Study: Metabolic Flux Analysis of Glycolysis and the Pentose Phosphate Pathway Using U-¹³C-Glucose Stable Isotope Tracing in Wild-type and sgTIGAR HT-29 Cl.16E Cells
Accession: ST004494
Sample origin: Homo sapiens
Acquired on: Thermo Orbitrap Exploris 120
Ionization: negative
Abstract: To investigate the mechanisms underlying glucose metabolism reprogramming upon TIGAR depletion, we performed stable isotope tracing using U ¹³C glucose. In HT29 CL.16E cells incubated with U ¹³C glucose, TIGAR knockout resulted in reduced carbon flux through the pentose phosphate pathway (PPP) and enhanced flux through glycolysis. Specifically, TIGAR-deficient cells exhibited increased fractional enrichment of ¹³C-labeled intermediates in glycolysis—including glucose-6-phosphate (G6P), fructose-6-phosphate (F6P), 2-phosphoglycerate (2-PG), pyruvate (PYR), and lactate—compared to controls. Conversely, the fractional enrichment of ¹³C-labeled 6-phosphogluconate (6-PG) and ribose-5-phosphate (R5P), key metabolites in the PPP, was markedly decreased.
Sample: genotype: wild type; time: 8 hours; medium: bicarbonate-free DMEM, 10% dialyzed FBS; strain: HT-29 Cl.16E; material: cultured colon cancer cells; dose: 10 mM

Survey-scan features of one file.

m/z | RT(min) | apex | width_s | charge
653.375 | 0.56 | 2.6e5 | 1 | 1
711.381 | 0.56 | 2.4e5 | 2 | 1
513.203 | 0.56 | 2.4e5 | 1 | -
527.286 | 0.56 | 2.3e5 | 2 | -
481.304 | 0.56 | 2.1e5 | 1 | -
702.392 | 0.56 | 2.1e5 | 1 | 1
439.293 | 0.56 | 2.0e5 | 1 | -
503.288 | 0.56 | 2.0e5 | 1 | -
93.035 | 0.56 | 1.9e5 | 1 | -
149.061 | 0.56 | 1.9e5 | 1 | -
498.289 | 0.56 | 1.2e6 | 2 | 1
135.051 | 0.56 | 5.4e5 | 1 | -
270.117 | 0.56 | 4.4e5 | 1 | -
433.017 | 0.56 | 4.1e5 | 2 | -
751.434 | 0.56 | 2.6e5 | 2 | 1
71.991 | 0.56 | 2.0e5 | 1 | -
171.103 | 0.56 | 2.0e5 | 2 | -
158.061 | 0.56 | 1.9e5 | 1 | -
136.054 | 0.56 | 1.9e5 | 2 | -
193.052 | 0.57 | 1.6e6 | 2 | -
415.095 | 0.57 | 1.5e6 | 2 | 1
171.060 | 0.57 | 8.5e5 | 2 | 1
194.045 | 0.57 | 6.1e5 | 2 | -
667.190 | 0.57 | 5.5e5 | 1 | 1
355.073 | 0.57 | 2.6e5 | 2 | -
389.027 | 0.57 | 2.4e5 | 1 | -
777.449 | 0.57 | 2.1e5 | 2 | 1
391.050 | 0.57 | 2.0e5 | 2 | -
76.003 | 0.57 | 1.9e5 | 1 | -
188.039 | 0.57 | 1.1e6 | 2 | 1
497.098 | 0.57 | 2.0e5 | 2 | -
201.025 | 0.58 | 4.8e5 | 14 | -
112.986 | 0.58 | 7.2e5 | 4 | -
154.947 | 0.59 | 1.8e5 | 37 | -
188.986 | 0.60 | 3.7e5 | 2 | -
158.939 | 0.62 | 1.9e5 | 66 | -
143.991 | 0.67 | 2.8e5 | 6 | -
143.991 | 0.70 | 3.2e5 | 4 | -
223.028 | 0.72 | 1.5e6 | 14 | -
141.017 | 0.74 | 1.8e6 | 3 | -
143.991 | 0.74 | 2.8e5 | 2 | -
112.052 | 0.75 | 3.8e5 | 4 | -
115.076 | 0.77 | 1.8e5 | 7 | -
143.991 | 0.79 | 2.7e5 | 3 | -
141.017 | 0.80 | 1.8e6 | 10 | -
371.059 | 0.81 | 4.1e5 | 13 | 1
182.046 | 0.82 | 4.0e5 | 5 | 1
111.020 | 0.83 | 2.8e5 | 2 | 1
143.991 | 0.84 | 2.7e5 | 3 | -
134.895 | 0.85 | 2.4e5 | 1 | -
214.033 | 0.87 | 6.8e5 | 7 | -
211.059 | 0.88 | 4.4e5 | 9 | 1
142.087 | 0.88 | 2.9e5 | 3 | -
281.101 | 0.88 | 2.8e5 | 5 | 1
130.059 | 0.89 | 2.9e5 | 7 | 1
165.078 | 0.90 | 2.6e5 | 6 | -
149.061 | 0.90 | 2.5e5 | 8 | -
134.895 | 0.91 | 2.6e5 | 12 | -
116.929 | 0.92 | 6.7e5 | 22 | -
112.052 | 0.93 | 3.5e5 | 2 | -
142.087 | 0.93 | 3.1e5 | 4 | -
168.989 | 0.94 | 5.5e5 | 4 | -
119.947 | 0.94 | 3.1e5 | 22 | -
169.070 | 0.94 | 2.6e5 | 1 | -
116.929 | 0.96 | 7.1e5 | 4 | -
112.052 | 0.96 | 3.8e5 | 4 | -
138.056 | 0.96 | 3.5e5 | 2 | -
138.056 | 0.97 | 4.2e5 | 3 | -
122.061 | 0.97 | 3.5e5 | 5 | 1
168.989 | 0.98 | 6.1e5 | 3 | -
119.947 | 0.99 | 3.4e5 | 1 | -
201.025 | 0.99 | 2.7e5 | 5 | -
167.054 | 0.99 | 2.2e5 | 5 | -
112.052 | 1.01 | 3.6e5 | 2 | -
73.030 | 1.01 | 2.6e5 | 2 | -
119.947 | 1.01 | 3.4e5 | 1 | -
143.991 | 1.03 | 3.4e5 | 11 | -
119.947 | 1.03 | 3.5e5 | 5 | -
73.030 | 1.04 | 2.5e5 | 3 | -
183.066 | 1.05 | 4.8e5 | 1 | -
153.982 | 1.05 | 2.8e5 | 2 | -
168.989 | 1.05 | 6.0e5 | 5 | -
80.965 | 1.06 | 1.9e5 | 5 | -
139.076 | 1.07 | 3.6e5 | 3 | -
223.028 | 1.08 | 1.4e6 | 40 | -
85.004 | 1.08 | 3.0e5 | 8 | -
201.025 | 1.08 | 2.7e5 | 4 | -
134.895 | 1.08 | 2.5e5 | 4 | -
101.061 | 1.09 | 5.2e5 | 8 | 1
143.991 | 1.09 | 3.4e5 | 4 | -
168.067 | 1.10 | 5.6e5 | 4 | -
139.076 | 1.10 | 4.0e5 | 5 | -
112.052 | 1.10 | 3.8e5 | 5 | -
268.044 | 1.10 | 2.9e5 | 5 | 1
168.989 | 1.10 | 5.5e5 | 3 | -
438.027 | 1.10 | 4.4e5 | 10 | -
154.947 | 1.10 | 1.8e5 | 33 | -
73.030 | 1.11 | 2.6e5 | 3 | -
457.034 | 1.11 | 2.5e5 | 10 | 1
119.947 | 1.12 | 3.4e5 | 5 | -
355.045 | 1.12 | 2.5e5 | 9 | -
375.031 | 1.12 | 7.1e5 | 10 | 1
116.929 | 1.12 | 6.7e5 | 30 | -
143.991 | 1.14 | 3.4e5 | 2 | -
119.947 | 1.15 | 3.8e5 | 3 | -
112.052 | 1.15 | 3.5e5 | 2 | -
115.040 | 1.16 | 4.9e5 | 6 | -
168.989 | 1.18 | 5.4e5 | 5 | -
134.047 | 1.19 | 6.7e5 | 2 | -
134.895 | 1.19 | 2.1e5 | 2 | -
143.991 | 1.20 | 3.7e5 | 6 | -
134.047 | 1.21 | 7.2e5 | 1 | -
73.030 | 1.21 | 2.4e5 | 3 | -
112.052 | 1.23 | 3.4e5 | 2 | -
134.895 | 1.23 | 2.0e5 | 21 | -
82.954 | 1.24 | 2.6e5 | 2 | -
143.991 | 1.26 | 3.5e5 | 1 | -
112.052 | 1.26 | 3.4e5 | 2 | -
168.989 | 1.27 | 5.4e5 | 4 | -
201.026 | 1.27 | 3.0e5 | 11 | -
248.023 | 1.29 | 2.9e5 | 4 | -
112.052 | 1.30 | 3.4e5 | 3 | -
119.947 | 1.31 | 3.7e5 | 4 | -
119.947 | 1.33 | 3.7e5 | 1 | -
126.905 | 1.35 | 1.5e6 | 2 | -
522.284 | 1.35 | 4.1e5 | 48 | 1
211.883 | 1.35 | 2.4e5 | 2 | -
112.052 | 1.35 | 3.5e5 | 1 | -
168.989 | 1.36 | 5.3e5 | 5 | -
143.991 | 1.36 | 4.0e5 | 6 | -
598.308 | 1.37 | 1.8e5 | 43 | -
119.947 | 1.37 | 3.4e5 | 2 | -
597.305 | 1.38 | 5.4e5 | 42 | -
168.989 | 1.39 | 5.3e5 | 2 | -
143.991 | 1.41 | 4.1e5 | 4 | -
243.062 | 1.41 | 2.8e5 | 4 | -
168.989 | 1.42 | 5.2e5 | 2 | -
119.947 | 1.42 | 3.5e5 | 2 | -
143.991 | 1.44 | 3.6e5 | 2 | -
168.989 | 1.45 | 4.9e5 | 6 | -
119.947 | 1.45 | 3.2e5 | 3 | -
71.014 | 1.45 | 1.9e5 | 2 | -
387.026 | 1.46 | 1.9e5 | 29 | -
112.052 | 1.47 | 9.7e5 | 6 | 1
121.030 | 1.47 | 4.7e5 | 5 | -
305.023 | 1.47 | 3.0e5 | 39 | -
223.020 | 1.47 | 2.1e5 | 39 | -
143.991 | 1.47 | 4.0e5 | 2 | -
73.030 | 1.48 | 2.6e5 | 5 | -
192.067 | 1.48 | 2.0e5 | 9 | 1
143.991 | 1.50 | 3.7e5 | 1 | -
119.947 | 1.51 | 3.1e5 | 4 | -
168.989 | 1.54 | 5.0e5 | 2 | -
195.087 | 1.55 | 3.2e5 | 4 | 1
209.046 | 1.56 | 2.7e5 | 4 | 1
119.947 | 1.56 | 2.7e5 | 1 | -
101.061 | 1.56 | 1.1e6 | 5 | -
201.026 | 1.56 | 4.4e5 | 21 | -
231.943 | 1.58 | 7.0e5 | 1 | -
161.914 | 1.58 | 5.9e5 | 1 | -
502.850 | 1.59 | 6.9e5 | 4 | -
832.990 | 1.59 | 5.0e5 | 4 | -
101.061 | 1.60 | 1.1e6 | 3 | 1
168.989 | 1.60 | 6.0e5 | 7 | 1
417.873 | 1.60 | 5.9e5 | 4 | -
241.899 | 1.60 | 3.7e5 | 3 | -
213.917 | 1.60 | 2.5e5 | 3 | -
332.895 | 1.60 | 1.9e5 | 4 | -
202.079 | 1.60 | 1.2e6 | 4 | 1
672.805 | 1.60 | 6.6e5 | 4 | -
203.087 | 1.60 | 5.9e5 | 4 | -
741.809 | 1.60 | 5.5e5 | 3 | -
134.895 | 1.60 | 5.3e5 | 4 | -
901.994 | 1.60 | 4.6e5 | 4 | -
1002.945 | 1.60 | 3.0e5 | 4 | -
826.787 | 1.60 | 3.0e5 | 3 | -
603.802 | 1.60 | 2.3e5 | 4 | -
518.824 | 1.60 | 1.9e5 | 3 | -
231.944 | 1.61 | 1.8e6 | 2 | -
152.911 | 1.61 | 1.5e6 | 3 | -
225.927 | 1.61 | 1.2e6 | 4 | -
571.854 | 1.61 | 1.1e6 | 4 | -
316.921 | 1.61 | 8.1e5 | 4 | -
817.016 | 1.61 | 6.5e5 | 4 | 1
197.906 | 1.61 | 6.2e5 | 4 | -
106.918 | 1.61 | 4.8e5 | 3 | -
115.921 | 1.61 | 4.4e5 | 2 | -
249.892 | 1.61 | 3.8e5 | 3 | -
240.902 | 1.61 | 3.5e5 | 3 | -
195.906 | 1.61 | 3.4e5 | 3 | -
688.779 | 1.61 | 3.1e5 | 3 | -
986.971 | 1.61 | 2.8e5 | 4 | 1
927.738 | 1.61 | 2.0e5 | 3 | -
136.892 | 1.61 | 2.0e5 | 3 | -
892.224 | 1.61 | 2.0e5 | 4 | -
134.047 | 1.61 | 1.9e5 | 5 | -
161.914 | 1.61 | 1.3e6 | 2 | -
647.061 | 1.61 | 7.6e5 | 4 | -
748.013 | 1.61 | 5.3e5 | 4 | 1
917.968 | 1.61 | 4.2e5 | 4 | 1
199.902 | 1.61 | 3.5e5 | 3 | -
401.899 | 1.61 | 1.7e6 | 4 | -
486.876 | 1.61 | 1.3e6 | 4 | -
732.039 | 1.61 | 9.0e5 | 4 | 1
587.828 | 1.61 | 8.4e5 | 3 | -
656.831 | 1.61 | 7.8e5 | 3 | -
757.783 | 1.61 | 5.4e5 | 4 | 1
663.035 | 1.61 | 3.9e5 | 4 | -
578.058 | 1.61 | 1.8e5 | 4 | -
247.899 | 1.61 | 1.8e5 | 4 | -
201.071 | 1.61 | 1.8e5 | 3 | -
223.028 | 1.62 | 1.2e6 | 50 | -
112.052 | 1.62 | 4.5e5 | 3 | -
842.761 | 1.62 | 4.1e5 | 3 | -
562.084 | 1.62 | 3.0e5 | 4 | -
773.757 | 1.62 | 2.4e5 | 3 | -
334.978 | 1.62 | 6.7e5 | 2 | 1
336.985 | 1.62 | 2.8e5 | 2 | 1
130.087 | 1.62 | 1.9e5 | 7 | -
171.885 | 1.64 | 3.8e5 | 2 | -
73.030 | 1.64 | 2.8e5 | 10 | -
217.878 | 1.64 | 2.4e5 | 2 | -
129.019 | 1.64 | 2.1e5 | 3 | -
85.029 | 1.64 | 2.4e5 | 4 | -
238.045 | 1.65 | 4.5e5 | 1 | -
143.991 | 1.65 | 2.8e5 | 2 | -
143.991 | 1.67 | 3.1e5 | 1 | -
119.947 | 1.67 | 2.4e5 | 2 | -
237.077 | 1.67 | 2.0e5 | 5 | -
153.067 | 1.67 | 6.3e5 | 6 | 1
110.981 | 1.67 | 2.2e5 | 4 | -
238.045 | 1.68 | 6.4e5 | 4 | 1
235.070 | 1.68 | 5.3e5 | 5 | 1
112.052 | 1.68 | 3.7e5 | 3 | -
155.074 | 1.68 | 2.5e5 | 6 | -
240.051 | 1.68 | 2.4e5 | 5 | -
158.082 | 1.68 | 1.9e5 | 6 | -
119.947 | 1.69 | 2.6e5 | 1 | -
85.004 | 1.69 | 2.7e5 | 1 | -
108.007 | 1.69 | 1.9e5 | 4 | -
168.989 | 1.70 | 4.6e5 | 6 | -
119.947 | 1.70 | 2.9e5 | 2 | -
143.991 | 1.72 | 3.7e5 | 3 | -
85.004 | 1.74 | 3.0e5 | 5 | -
119.947 | 1.74 | 3.1e5 | 3 | -
143.991 | 1.75 | 4.1e5 | 1 | -
192.061 | 1.75 | 2.1e5 | 6 | 1
178.051 | 1.79 | 2.6e5 | 5 | -
119.947 | 1.81 | 2.8e5 | 2 | -
85.004 | 1.82 | 2.9e5 | 3 | -
168.989 | 1.83 | 4.4e5 | 2 | -
143.991 | 1.84 | 4.5e5 | 5 | -
163.018 | 1.84 | 5.7e5 | 1 | 1
168.989 | 1.85 | 4.3e5 | 4 | -
236.004 | 1.85 | 2.9e5 | 3 | 1
136.007 | 1.86 | 6.5e5 | 2 | 1
108.020 | 1.86 | 1.9e5 | 3 | 1
247.996 | 1.86 | 2.5e5 | 4 | -
128.035 | 1.86 | 1.8e5 | 30 | 1
163.018 | 1.87 | 7.4e5 | 2 | -
119.947 | 1.93 | 2.0e5 | 2 | -
85.004 | 1.94 | 2.6e5 | 1 | -
112.052 | 1.96 | 3.5e5 | 18 | -
168.989 | 1.96 | 3.5e5 | 3 | -
90.019 | 1.97 | 2.4e5 | 1 | -
85.004 | 1.98 | 2.4e5 | 2 | -
143.991 | 1.98 | 4.8e5 | 5 | -
90.019 | 1.98 | 3.2e5 | 4 | -
85.004 | 2.00 | 3.3e5 | 2 | -
203.023 | 2.02 | 1.8e5 | 7 | -
119.947 | 2.03 | 2.3e5 | 5 | -
143.991 | 2.04 | 5.2e5 | 3 | 1
201.026 | 2.05 | 1.3e6 | 31 | -
85.004 | 2.06 | 2.9e5 | 4 | -
143.991 | 2.08 | 6.1e5 | 4 | -
112.052 | 2.08 | 3.5e5 | 7 | -
387.026 | 2.08 | 3.0e5 | 26 | -
223.020 | 2.09 | 2.9e5 | 29 | -
305.023 | 2.10 | 4.5e5 | 27 | 1
130.087 | 2.10 | 1.8e5 | 4 | -
217.003 | 2.12 | 1.1e6 | 28 | -
234.976 | 2.12 | 4.1e5 | 28 | 1
116.973 | 2.12 | 1.8e5 | 6 | -
85.004 | 2.13 | 3.2e5 | 2 | -
143.991 | 2.15 | 5.5e5 | 2 | -
130.051 | 2.17 | 4.2e5 | 2 | -
143.046 | 2.17 | 3.3e5 | 1 | -
130.051 | 2.19 | 4.6e5 | 2 | 1
157.062 | 2.19 | 2.1e5 | 3 | -
280.013 | 2.19 | 2.0e5 | 5 | -
148.049 | 2.20 | 6.9e5 | 1 | 1
433.136 | 2.20 | 8.7e5 | 4 | 1
222.030 | 2.20 | 5.9e5 | 6 | 1
165.069 | 2.20 | 1.9e5 | 4 | -
143.046 | 2.21 | 1.3e6 | 2 | 1
515.139 | 2.21 | 6.8e5 | 5 | 1
538.194 | 2.21 | 5.8e5 | 3 | 1
702.200 | 2.21 | 3.3e5 | 4 | 1
411.141 | 2.21 | 2.5e5 | 4 | 1
807.257 | 2.21 | 1.8e5 | 3 | 1
518.113 | 2.21 | 1.8e5 | 4 | -
367.106 | 2.21 | 3.9e5 | 4 | 1
160.936 | 2.21 | 3.3e5 | 11 | -
341.031 | 2.21 | 1.8e5 | 5 | -
233.078 | 2.21 | 1.8e6 | 3 | 1
269.055 | 2.21 | 1.6e6 | 3 | 1
72.009 | 2.21 | 9.1e5 | 4 | -
112.052 | 2.21 | 4.0e5 | 4 | -
203.087 | 2.21 | 3.5e5 | 5 | -
224.028 | 2.21 | 3.3e5 | 7 | -
322.061 | 2.21 | 2.8e5 | 6 | -
103.040 | 2.21 | 2.6e5 | 4 | -
620.197 | 2.22 | 5.1e5 | 4 | 1
306.083 | 2.22 | 3.7e5 | 6 | 1
597.142 | 2.22 | 3.5e5 | 6 | -
328.078 | 2.23 | 2.8e5 | 7 | -
73.030 | 2.23 | 2.1e5 | 31 | -
168.989 | 2.23 | 3.6e5 | 3 | -
134.047 | 2.23 | 2.0e5 | 14 | -
203.023 | 2.24 | 2.4e5 | 23 | -
410.081 | 2.24 | 3.6e5 | 8 | 1
112.052 | 2.25 | 3.9e5 | 7 | 1
492.084 | 2.25 | 2.7e5 | 8 | -
130.087 | 2.26 | 6.7e5 | 1 | -
85.004 | 2.26 | 3.8e5 | 6 | -
305.023 | 2.27 | 2.7e5 | 4 | 1
215.065 | 2.30 | 9.2e5 | 1 | -
317.148 | 2.30 | 5.5e5 | 5 | 1
168.989 | 2.30 | 3.2e5 | 20 | -
243.062 | 2.31 | 3.8e5 | 4 | 1
294.094 | 2.31 | 3.0e5 | 7 | -
288.077 | 2.31 | 4.6e5 | 5 | -
293.175 | 2.31 | 1.9e5 | 6 | -
253.145 | 2.32 | 2.8e5 | 6 | -
120.032 | 2.32 | 2.1e5 | 39 | -
209.155 | 2.32 | 6.1e5 | 6 | 1
188.046 | 2.32 | 4.9e5 | 3 | -
208.065 | 2.32 | 4.2e5 | 6 | -
132.092 | 2.32 | 3.2e5 | 4 | -
447.170 | 2.33 | 7.3e5 | 4 | 1
518.244 | 2.33 | 4.7e5 | 4 | 1
600.247 | 2.33 | 3.4e5 | 4 | -
131.084 | 2.33 | 2.8e5 | 4 | -
272.099 | 2.33 | 5.5e5 | 5 | 1
116.929 | 2.33 | 5.1e5 | 21 | -
213.094 | 2.33 | 4.0e5 | 5 | -
299.138 | 2.33 | 3.9e5 | 4 | 1
85.004 | 2.33 | 3.6e5 | 8 | -
436.240 | 2.33 | 3.1e5 | 3 | -
441.153 | 2.33 | 1.9e5 | 4 | -
682.250 | 2.33 | 1.8e5 | 4 | -
215.065 | 2.34 | 1.6e6 | 5 | 1
359.150 | 2.34 | 2.9e5 | 3 | 1
378.120 | 2.34 | 3.0e5 | 4 | -
365.167 | 2.35 | 7.5e5 | 4 | 1
202.079 | 2.35 | 6.9e5 | 5 | 1
116.929 | 2.35 | 4.5e5 | 2 | -
343.172 | 2.35 | 3.4e5 | 4 | 1
190.043 | 2.35 | 1.8e5 | 4 | -
203.087 | 2.35 | 4.5e5 | 4 | -
529.173 | 2.35 | 4.0e5 | 5 | -
114.056 | 2.35 | 3.1e5 | 6 | -
425.176 | 2.35 | 2.2e5 | 5 | -
191.083 | 2.36 | 2.6e5 | 3 | -
376.097 | 2.37 | 3.9e5 | 7 | 1
458.100 | 2.37 | 2.9e5 | 8 | 1
119.947 | 2.38 | 2.5e5 | 12 | -
158.939 | 2.38 | 1.9e5 | 27 | -
178.051 | 2.39 | 3.1e5 | 4 | -
143.991 | 2.40 | 4.7e5 | 6 | -
305.023 | 2.40 | 3.2e5 | 4 | -
387.026 | 2.40 | 2.0e5 | 4 | 1
223.020 | 2.41 | 2.1e5 | 4 | -
181.051 | 2.43 | 1.8e5 | 3 | -
214.016 | 2.45 | 1.3e6 | 6 | 1
85.004 | 2.45 | 6.3e5 | 4 | -
318.001 | 2.45 | 2.0e5 | 5 | -
131.091 | 2.46 | 3.3e5 | 1 | -
134.895 | 2.46 | 2.4e5 | 4 | -
85.004 | 2.46 | 2.7e5 | 2 | -
390.999 | 2.46 | 2.2e5 | 5 | 1
117.958 | 2.47 | 2.5e5 | 5 | -
274.024 | 2.47 | 2.3e5 | 5 | -
168.025 | 2.48 | 4.9e5 | 2 | -
442.016 | 2.48 | 1.8e5 | 4 | -
288.018 | 2.49 | 2.8e5 | 5 | -
289.010 | 2.49 | 2.3e5 | 5 | -
166.018 | 2.49 | 5.1e5 | 5 | 1
168.025 | 2.49 | 5.1e5 | 1 | -
189.971 | 2.50 | 5.0e5 | 7 | -
130.084 | 2.50 | 2.4e5 | 1 | -
215.065 | 2.51 | 6.8e5 | 3 | -
168.025 | 2.51 | 3.8e5 | 1 | -
284.167 | 2.51 | 3.0e5 | 4 | -
367.092 | 2.51 | 1.9e5 | 4 | -
131.084 | 2.52 | 2.9e5 | 3 | -
286.093 | 2.52 | 2.5e5 | 3 | -
213.094 | 2.52 | 2.3e5 | 5 | -
157.037 | 2.53 | 5.5e5 | 3 | -
365.167 | 2.53 | 2.9e5 | 4 | 1
